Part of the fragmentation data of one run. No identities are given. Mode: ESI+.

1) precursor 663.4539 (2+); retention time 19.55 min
mz,intensity
495.2652,100
381.3843,71
100.1121,42
439.2025,41
551.3284,41
645.6284,26
364.3558,18
383.1381,13
607.3948,9
57.0700,7
117.1383,7
91.1240,5
606.9448,5
117.3527,5
137.1334,4
204.2822,4
121.8863,4
145.1612,4
120.5107,4
83.0855,4

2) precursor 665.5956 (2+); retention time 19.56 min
mz,intensity
381.3835,100
383.3991,97
100.1120,92
647.6442,74
366.3723,25
364.3560,24
117.1385,19
83.0854,5

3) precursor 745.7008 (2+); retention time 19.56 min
mz,intensity
384.3257,100
401.3537,62
385.3285,48
387.3436,47
386.3422,42
105.0699,40
402.3550,24
131.0856,18
665.5953,16
60.0808,13
404.3712,13
403.3693,11
355.2995,10
106.0732,9
668.6174,9
122.0964,8
117.0702,7
59.0494,7
145.1004,6
158.8577,6
356.3002,6
551.6599,5
383.3116,5
95.0854,5
353.2849,5
203.0480,4
116.6371,4
242.4233,4

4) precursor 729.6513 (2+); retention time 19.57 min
mz,intensity
384.3258,100
105.0697,64
412.3575,56
386.3427,42
401.3527,42
385.3284,38
131.0854,25
429.3821,17
355.2993,17
402.3562,16
117.0697,15
145.1012,13
387.3448,12
403.3670,9
95.0852,9
91.9907,8
356.3004,8
666.5980,7
122.0960,6
187.1483,6
109.1012,6
143.0853,6
294.2810,5
425.7636,5
81.0696,5
328.6189,4
91.0539,4
136.3822,4

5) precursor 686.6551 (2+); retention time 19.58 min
mz,intensity
105.0698,100
386.3412,98
387.3444,98
385.3288,53
384.3255,37
358.3102,23
131.0853,17
106.0731,17
404.3713,16
402.3556,14
403.3672,13
122.0965,12
401.3513,12
117.0697,10
356.3013,6
145.1007,6
355.2984,5
132.0889,5
81.0698,4

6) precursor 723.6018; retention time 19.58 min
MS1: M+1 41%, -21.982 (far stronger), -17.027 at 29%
mz,intensity
723.6000,100
59.0493,3
639.3868,3
483.0091,2
619.0793,2
59.0606,2
87.8832,2

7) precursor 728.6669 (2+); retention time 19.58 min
mz,intensity
384.3257,100
401.3530,38
105.0698,38
386.3416,31
131.0854,13
355.2990,12
117.0697,11
145.1013,9
647.6334,7
665.5961,6
403.3641,6
122.0963,5
81.0699,4
367.3015,4
95.0855,4

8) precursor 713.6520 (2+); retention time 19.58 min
mz,intensity
414.3725,100
105.0698,76
384.3253,67
386.3421,31
387.3465,25
401.3532,21
131.0853,16
117.0695,14
431.3985,12
385.3287,8
91.9972,8
412.3543,7
403.3666,7
106.0730,6
145.1004,5
355.2949,5
608.1805,4
402.3536,4

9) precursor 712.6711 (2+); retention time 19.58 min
mz,intensity
386.3412,100
105.0697,55
384.3268,40
403.3682,18
131.0855,16
401.3538,13
145.1012,11
117.0700,9
649.6480,8
100.1118,6
121.1393,6
283.3436,5
272.4806,5
378.4342,5
620.6880,5
505.7504,5
707.2885,5
128.0909,5
444.3347,5
223.0873,5
122.3287,4
77.5311,4

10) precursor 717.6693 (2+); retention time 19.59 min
mz,intensity
105.0698,100
384.3252,95
387.3446,61
386.3407,56
385.3289,48
401.3507,41
131.0852,26
417.3467,25
382.3103,24
402.3552,22
372.3260,22
122.0963,20
117.0700,17
400.3209,16
399.3362,15
355.2981,15
404.3705,14
106.0732,13
403.3673,11
663.5797,8
367.2956,8
145.1013,8
81.0697,7
260.2027,7
195.1148,7
143.0851,7
446.7584,7
681.5905,6

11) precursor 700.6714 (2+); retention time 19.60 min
mz,intensity
105.0698,100
386.3414,99
372.3259,74
384.3265,22
358.3089,21
403.3664,16
385.3296,13
400.3542,13
389.3523,12
122.0964,12
401.3564,10
117.0697,8
131.0855,7
382.3105,7
383.3137,6
355.2990,6
731.3266,5
106.0731,5
726.7264,5
484.6089,5
375.3322,4
437.2092,4
262.5349,4
201.1646,4
295.4621,4
102.2626,4

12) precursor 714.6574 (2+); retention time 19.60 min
mz,intensity
386.3412,100
105.0698,49
403.3686,17
414.3736,7
415.3748,6
122.0964,6
384.3253,5
385.3287,4

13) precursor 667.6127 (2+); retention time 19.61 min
mz,intensity
386.3412,100
105.0698,85
649.6513,53
384.3252,50
100.1120,50
382.3870,36
384.4017,33
383.3929,33
385.4059,21
101.1151,20
117.0695,17
131.0855,15
122.0965,12
117.1386,11
381.3825,11
367.3734,10
366.3654,9
355.2969,9
368.3774,7
401.3515,7
83.0856,6
365.3596,6
69.0698,5
145.1006,5
81.0699,5
364.3578,4
95.0856,4
101.1095,4

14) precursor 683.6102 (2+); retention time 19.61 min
mz,intensity
384.3256,100
647.6349,99
382.3864,94
100.1119,67
383.3898,65
381.3828,47
105.0697,32
401.3511,27
365.3600,22
131.0852,22
101.1153,19
355.2982,15
117.1383,13
366.3636,13
117.0695,13
145.1008,8
364.3559,8
367.2982,6
122.0965,5
83.0854,5
386.3396,4
118.1421,4
645.6271,4

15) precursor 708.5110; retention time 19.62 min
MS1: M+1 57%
mz,intensity
495.2657,100
551.3292,60
607.3911,35
439.2029,31
663.4485,11
383.1369,10
323.2686,5
341.1720,5
464.0095,4
100.1116,4

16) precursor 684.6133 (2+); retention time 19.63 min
mz,intensity
385.3285,100
384.3248,96
105.0698,74
648.6367,65
383.3895,54
382.3864,48
386.3408,43
100.1118,36
402.3552,33
401.3515,25
131.0856,25
117.0697,23
384.3931,18
400.3203,15
355.2999,15
91.9983,13
122.0960,13
101.1153,12
381.3839,12
646.6323,10
387.3403,9
358.3107,8
356.3001,8
199.1112,8
365.3587,8
132.0887,8
60.0807,7
118.0724,7

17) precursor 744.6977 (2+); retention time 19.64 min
mz,intensity
386.3414,100
384.3257,86
105.0698,58
401.3516,42
403.3663,20
131.0853,17
60.0809,13
117.0698,11
355.2980,11
400.3559,10
122.0964,9
382.3095,8
145.1015,7
667.6089,7
663.5808,6
59.0605,6
60.0558,5
399.3374,5
367.2998,4
417.3461,4
681.5938,4

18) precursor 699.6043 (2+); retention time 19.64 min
mz,intensity
384.3259,100
105.0696,82
382.3116,44
401.3528,33
399.3361,32
131.0854,29
400.3582,27
122.0965,24
117.0698,20
143.0850,12
367.3004,11
417.3431,10
272.4384,8
59.1391,8
80.4554,7
60.0378,7
61.8242,7
67.6783,7
60.1634,6

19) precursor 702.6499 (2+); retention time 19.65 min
mz,intensity
385.3289,100
384.3254,82
402.3553,44
105.0698,41
401.3521,38
358.3099,31
131.0854,25
117.0697,19
355.2986,14
356.3028,12
666.6001,10
145.1010,8
375.3369,7
132.0889,6
368.3033,6
122.0962,5
106.0732,5
173.1322,5
118.0731,5

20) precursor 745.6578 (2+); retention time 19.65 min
mz,intensity
384.3253,100
401.3536,65
387.3455,57
105.0697,45
386.3420,42
385.3280,41
402.3538,21
131.0856,17
117.0696,17
355.2992,15
404.3698,13
665.5951,13
60.0809,12
106.0732,9
145.1008,9
403.3687,9
122.0963,8
383.3121,8
60.0559,7
566.2529,6
668.6191,6
59.0492,6
173.1304,5
81.0700,4
88.1955,4
84.2985,4
94.4210,4

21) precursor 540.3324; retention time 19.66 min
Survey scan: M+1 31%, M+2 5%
mz,intensity
429.0309,100
267.7653,98
392.2195,98
355.9301,93
167.0982,89
374.1068,85
333.7868,84
392.1204,83

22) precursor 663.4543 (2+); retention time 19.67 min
mz,intensity
495.2654,100
381.3834,70
439.2034,51
551.3265,32
645.6286,27
100.1121,26
383.1395,18
364.3565,16
607.3894,10
57.0700,7
117.1383,6
613.2464,5
692.9646,5
231.4675,4
156.6117,4

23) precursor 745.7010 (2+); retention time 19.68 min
mz,intensity
384.3260,100
387.3444,58
105.0699,50
401.3543,47
386.3419,39
385.3290,34
402.3576,22
131.0853,14
106.0734,12
355.3015,11
356.3011,10
665.5927,10
122.0967,10
404.3693,9
91.9912,9
117.0700,9
60.0810,8
60.0555,8
668.6125,6
143.0857,6
403.3650,6
145.1012,6
173.1321,5
425.9275,5
85.1304,5
314.3448,5
271.8950,5
229.8651,4

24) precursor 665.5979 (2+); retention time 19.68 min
mz,intensity
381.3835,100
100.1120,95
383.3991,93
647.6442,65
366.3730,24
364.3571,23
117.1385,19
83.0855,5
384.3257,4

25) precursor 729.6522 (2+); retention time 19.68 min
mz,intensity
384.3261,100
105.0700,62
412.3570,61
401.3524,46
386.3416,42
385.3277,37
131.0853,32
429.3838,29
117.0696,25
387.3446,18
402.3549,16
122.0965,15
355.2989,14
145.1010,11
666.6007,9
403.3675,8
187.1482,7
383.3315,6
633.1466,6
106.0729,6
693.6279,6
95.0856,6
215.1796,6
356.3024,6
159.1173,6
272.4540,5
97.1016,5
117.8782,5

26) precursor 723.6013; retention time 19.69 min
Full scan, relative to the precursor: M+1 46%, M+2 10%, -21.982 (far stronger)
mz,intensity
723.6002,100
59.0493,3
588.4399,2
155.1694,2
59.0606,2
119.9412,2
223.2559,2
153.9430,2
97.0539,2
57.8956,2
59.0907,2

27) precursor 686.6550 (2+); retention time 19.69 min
mz,intensity
386.3410,100
387.3446,95
105.0698,93
385.3290,45
384.3253,29
402.3549,18
358.3096,17
106.0731,17
131.0855,15
404.3717,15
403.3681,15
117.0697,12
122.0963,10
401.3500,8
356.3023,7
145.1011,6
355.2958,6
132.0887,5

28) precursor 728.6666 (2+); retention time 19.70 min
mz,intensity
384.3255,100
401.3522,45
386.3411,41
105.0697,35
355.3013,16
131.0853,16
117.0698,10
122.0964,7
382.3863,6
665.5945,6
403.3684,5
367.2996,5
155.0847,5
60.0811,5
173.1323,4

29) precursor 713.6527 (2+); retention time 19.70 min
mz,intensity
414.3722,100
105.0698,80
384.3256,51
386.3412,27
387.3443,19
401.3512,18
431.3984,15
117.0698,11
131.0855,11
122.0964,9
355.3000,9
385.3291,6
145.1011,6
412.3538,5
601.4138,4
484.8510,4

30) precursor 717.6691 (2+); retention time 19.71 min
mz,intensity
105.0698,100
384.3251,91
387.3431,52
386.3393,45
385.3286,34
401.3510,33
417.3478,27
122.0965,26
382.3108,22
399.3348,19
117.0697,17
402.3541,17
131.0855,16
372.3245,14
404.3712,12
145.1007,12
400.3215,11
355.2981,10
91.9986,9
403.3661,9
120.0802,9
106.0732,9
367.3016,8
358.3098,7
663.5771,7
365.2828,6
143.0858,6
187.1485,6

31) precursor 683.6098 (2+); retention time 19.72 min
mz,intensity
382.3865,100
384.3256,98
647.6345,96
100.1119,77
383.3900,71
381.3837,56
105.0697,31
401.3524,27
365.3600,26
131.0855,25
101.1153,23
117.0696,17
366.3643,15
117.1385,14
364.3568,12
355.2987,11
145.1009,9
118.1418,7
386.3412,7
367.2995,6
173.1322,5
81.0699,4

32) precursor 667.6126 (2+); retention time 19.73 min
mz,intensity
386.3412,100
105.0698,78
100.1120,60
649.6520,44
384.3259,43
383.3943,39
384.4016,38
382.3861,37
385.4050,25
131.0853,17
381.3832,17
101.1152,17
117.1383,13
117.0696,13
367.3740,13
355.2996,9
365.3607,8
122.0967,8
401.3539,7
145.1005,7
366.3678,7
83.0856,7
368.3786,7
364.3572,6
197.0098,4
412.1339,4
121.1007,4

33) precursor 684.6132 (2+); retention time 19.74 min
mz,intensity
384.3251,100
385.3293,94
105.0698,74
648.6376,67
383.3893,61
382.3863,44
386.3418,41
131.0854,36
100.1118,32
117.0698,31
384.3924,26
402.3539,22
401.3528,20
355.2986,16
381.3844,12
366.3618,12
122.0961,11
101.1155,11
145.1007,11
368.3039,9
118.0503,9
106.0731,8
255.1109,8
239.9007,8
325.8715,8
149.5039,8
118.0730,7
248.5364,6

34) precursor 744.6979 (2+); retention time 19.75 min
mz,intensity
386.3408,100
384.3260,89
105.0697,56
401.3519,41
403.3685,23
60.0809,19
131.0854,13
399.3361,9
355.2987,9
117.0697,9
400.3558,9
382.3097,9
663.5762,8
59.0605,8
122.0962,8
667.6102,7
367.2988,6
386.3893,6
60.0557,6
414.3742,5
145.1005,4
681.5851,4

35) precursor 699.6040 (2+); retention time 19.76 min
mz,intensity
384.3260,100
105.0699,77
401.3524,47
382.3091,43
399.3347,34
131.0855,33
122.0964,28
400.3586,25
117.0699,22
417.3453,21
355.2965,18
69.0700,12
391.3875,12
386.3448,10
155.0855,10
418.8639,9
172.0651,9
280.4160,9
115.8202,9
151.0999,9
77.5509,8
353.2795,8
81.0696,8
120.6520,8
340.8229,8
88.8933,8
52.5583,7
61.7925,6

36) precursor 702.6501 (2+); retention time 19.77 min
mz,intensity
385.3290,100
384.3256,88
105.0698,49
402.3553,49
401.3524,41
358.3103,31
131.0854,27
117.0698,23
355.2993,15
356.3020,15
145.1010,11
666.6016,10
375.3384,8
132.0889,8
122.0962,6
106.0732,6
118.0729,6
187.1478,5
367.2986,5
146.1044,5
368.3035,5
201.1636,4
81.0698,4

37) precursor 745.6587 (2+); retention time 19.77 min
mz,intensity
384.3253,100
387.3441,58
105.0697,55
401.3522,54
386.3407,41
385.3289,39
402.3548,23
355.2986,18
665.5907,17
131.0851,12
122.0961,12
404.3735,10
117.0697,9
145.1008,9
367.2997,8
664.5851,8
668.6121,8
403.3683,7
60.0808,7
106.0732,7
404.5882,6
400.3585,6
187.1482,6
300.2290,6
165.6874,6
159.1171,5
234.6306,5
97.1592,5

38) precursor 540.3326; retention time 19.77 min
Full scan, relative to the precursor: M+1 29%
mz,intensity
136.4097,100
106.1264,99
98.4382,98
136.4882,96
221.1137,95
58.6405,91
53.4377,89
64.7129,87
87.2242,83
61.2249,82
74.2758,81
66.5468,79
70.3120,76
65.8875,76
63.5878,76
63.2352,74
53.8699,69
51.2931,67

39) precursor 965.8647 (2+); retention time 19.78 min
mz,intensity
384.3256,100
401.3526,56
381.3836,23
647.6328,21
382.3860,19
646.6315,18
131.0853,17
105.0699,15
355.2982,15
100.1120,14
117.0698,11
383.3914,8
645.6262,8
665.5951,8
367.3007,7
364.3583,7
483.0812,5
122.0966,5
117.1385,5
91.9072,5
105.7042,5
127.0087,4
297.1844,4
103.2968,4
120.6435,4

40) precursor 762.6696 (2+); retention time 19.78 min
mz,intensity
384.3254,100
105.0700,84
184.0733,67
401.3535,53
417.3439,42
385.3267,31
399.3342,25
382.3118,24
386.3322,23
663.5788,23
372.3245,21
131.0852,20
402.3542,20
681.5856,16
355.3016,13
605.1374,12
713.8583,12
122.0965,12
264.1072,12
211.3711,11
119.8778,11
207.9445,11
92.3826,10
237.4720,10
56.7912,10
55.8694,10
59.0494,9

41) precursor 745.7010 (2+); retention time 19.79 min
mz,intensity
384.3256,100
401.3530,50
387.3449,45
105.0698,43
385.3289,36
386.3391,33
402.3561,18
355.2998,17
404.3701,16
60.0809,16
131.0854,15
665.5942,14
117.0696,11
403.3674,9
122.0962,8
668.6107,8
106.0731,6
91.9912,5
641.7938,5
128.9007,5
311.9872,5
367.2995,4
417.8203,4
190.0116,4
155.0855,4
375.6925,4

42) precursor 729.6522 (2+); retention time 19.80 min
mz,intensity
384.3252,100
105.0698,76
386.3413,71
412.3582,55
401.3518,51
385.3288,36
131.0854,29
117.0698,25
387.3443,25
429.3843,24
402.3556,18
145.1012,16
403.3679,12
355.2993,10
201.1636,8
215.1788,7
106.0732,6
667.6226,6
122.0963,6
356.3041,6
693.6306,6
215.9102,6
187.1480,6
449.9680,5
412.3106,5
159.1166,5
153.7608,5
244.5109,5

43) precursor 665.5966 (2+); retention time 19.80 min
mz,intensity
383.3991,100
100.1120,98
381.3833,95
647.6443,61
364.3563,23
366.3728,22
117.1385,19
83.0855,4

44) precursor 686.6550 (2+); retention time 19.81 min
mz,intensity
386.3413,100
105.0698,86
387.3446,81
385.3289,46
384.3254,29
402.3560,16
131.0854,14
106.0731,14
404.3710,13
117.0697,13
403.3680,12
358.3095,12
401.3523,10
122.0962,10
356.3038,7
145.1013,5
355.3004,4

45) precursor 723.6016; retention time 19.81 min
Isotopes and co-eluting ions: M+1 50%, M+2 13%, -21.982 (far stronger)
mz,intensity
723.6000,100
59.0493,2
131.9093,2
119.9167,2

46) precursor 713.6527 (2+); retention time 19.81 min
mz,intensity
414.3729,100
105.0698,90
384.3259,56
386.3421,32
401.3514,17
431.3976,16
387.3448,15
131.0856,13
117.0699,12
122.0964,11
385.3291,10
145.1007,6
355.3009,5
412.3593,5
122.6882,5
379.2500,4
154.8293,4
95.0857,4

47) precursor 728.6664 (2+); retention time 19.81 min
mz,intensity
384.3255,100
386.3412,61
401.3520,46
105.0698,44
131.0853,20
355.2977,16
117.0699,10
403.3677,10
665.5941,8
60.0809,6
382.3885,6
647.6343,4
145.1010,4
122.0965,4

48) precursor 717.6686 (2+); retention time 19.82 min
mz,intensity
105.0698,100
384.3257,81
387.3436,52
386.3409,38
401.3529,30
131.0856,24
385.3285,23
382.3095,20
372.3260,19
402.3545,19
399.3361,18
117.0698,17
417.3457,15
404.3699,14
400.3211,13
122.0964,13
106.0733,13
388.3468,12
355.3004,11
663.5781,9
95.0853,7
668.6098,7
681.5814,7
159.1162,6
403.3691,6
358.3091,6
359.3137,6
573.7364,5

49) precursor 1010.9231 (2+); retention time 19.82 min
mz,intensity
384.3259,100
401.3514,51
665.5977,24
105.0698,10
355.2992,9
960.6760,7
131.0853,7
374.1550,6
235.5274,6
299.9542,6
226.2499,6
209.1245,6
126.9042,5
78.3947,5

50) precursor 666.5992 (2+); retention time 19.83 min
mz,intensity
100.1119,100
648.6467,78
382.3861,67
384.4023,65
381.3833,52
383.3990,51
117.1384,22
365.3589,18
367.3752,17
101.1151,16
364.3569,11
366.3733,11
83.0853,6

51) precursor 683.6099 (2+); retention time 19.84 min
mz,intensity
382.3863,100
384.3254,98
647.6350,96
383.3895,71
100.1120,68
381.3828,41
105.0698,33
401.3513,27
365.3604,24
101.1153,23
131.0854,18
117.0697,16
366.3625,14
117.1386,13
355.2982,13
364.3560,12
145.1012,7
83.0854,6
201.1633,4
386.3394,4
143.0855,4
122.0962,4

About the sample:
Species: Homo sapiens
Mass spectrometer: Thermo Q Exactive Orbitrap
Preparation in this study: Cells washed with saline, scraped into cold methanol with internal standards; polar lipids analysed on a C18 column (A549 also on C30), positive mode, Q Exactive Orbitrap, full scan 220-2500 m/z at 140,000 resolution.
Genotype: wild type
Method: reversed phase C30, positive mode
Strain: A549
Time: 24 hours
Treatment: 13C3 serine tracer
Material: lung cancer cells
Study: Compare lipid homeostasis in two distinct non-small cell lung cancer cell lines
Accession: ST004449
